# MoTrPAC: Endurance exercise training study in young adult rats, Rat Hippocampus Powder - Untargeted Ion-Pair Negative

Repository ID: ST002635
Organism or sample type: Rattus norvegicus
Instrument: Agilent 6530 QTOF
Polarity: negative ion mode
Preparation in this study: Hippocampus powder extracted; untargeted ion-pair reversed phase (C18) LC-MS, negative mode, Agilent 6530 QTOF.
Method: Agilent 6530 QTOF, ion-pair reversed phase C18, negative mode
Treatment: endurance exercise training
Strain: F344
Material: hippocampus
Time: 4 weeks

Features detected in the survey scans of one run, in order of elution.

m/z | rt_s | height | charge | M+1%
585.016 | 457 | 2.5e3 | - | -
599.019 | 457 | 2.4e3 | - | -
835.062 | 457 | 2.3e3 | - | -
961.067 | 457 | 2.1e3 | 1 | 49
747.059 | 457 | 2.0e3 | - | -
429.029 | 457 | 1.9e3 | - | -
347.023 | 457 | 1.7e3 | - | -
336.979 | 457 | 1.7e3 | - | -
991.077 | 457 | 1.6e3 | - | -
837.010 | 457 | 1.3e3 | - | -
418.983 | 457 | 1.2e3 | - | -
731.046 | 457 | 1.1e3 | - | -
1052.954 | 457 | 1.1e3 | - | -
117.020 | 458 | 5.6e3 | - | -
229.010 | 458 | 5.2e3 | - | -
709.068 | 458 | 5.0e3 | 1 | 33
59.015 | 458 | 4.6e3 | - | -
443.067 | 458 | 4.2e3 | - | -
149.046 | 458 | 2.9e3 | - | -
953.088 | 458 | 1.9e3 | 1 | 48
320.956 | 458 | 1.9e3 | - | -
455.005 | 458 | 1.8e3 | - | -
725.033 | 458 | 1.7e3 | - | -
1142.029 | 458 | 1.2e3 | - | -
182.991 | 459 | 2.3e3 | - | -
550.028 | 459 | 2.2e3 | - | -
487.032 | 459 | 2.0e3 | - | -
829.025 | 459 | 1.7e3 | - | -
141.017 | 459 | 1.6e3 | - | -
577.011 | 459 | 1.3e3 | - | -
550.097 | 459 | 1.3e3 | - | -
199.022 | 459 | 1.2e3 | - | -
495.016 | 459 | 1.2e3 | - | -
505.002 | 460 | 1.5e3 | - | -
450.980 | 460 | 1.5e3 | - | -
574.971 | 460 | 1.3e3 | - | -
115.921 | 460 | 1.2e3 | - | -
189.004 | 460 | 1.2e3 | - | -
387.027 | 460 | 1.2e3 | - | -
361.039 | 460 | 1.1e3 | - | -
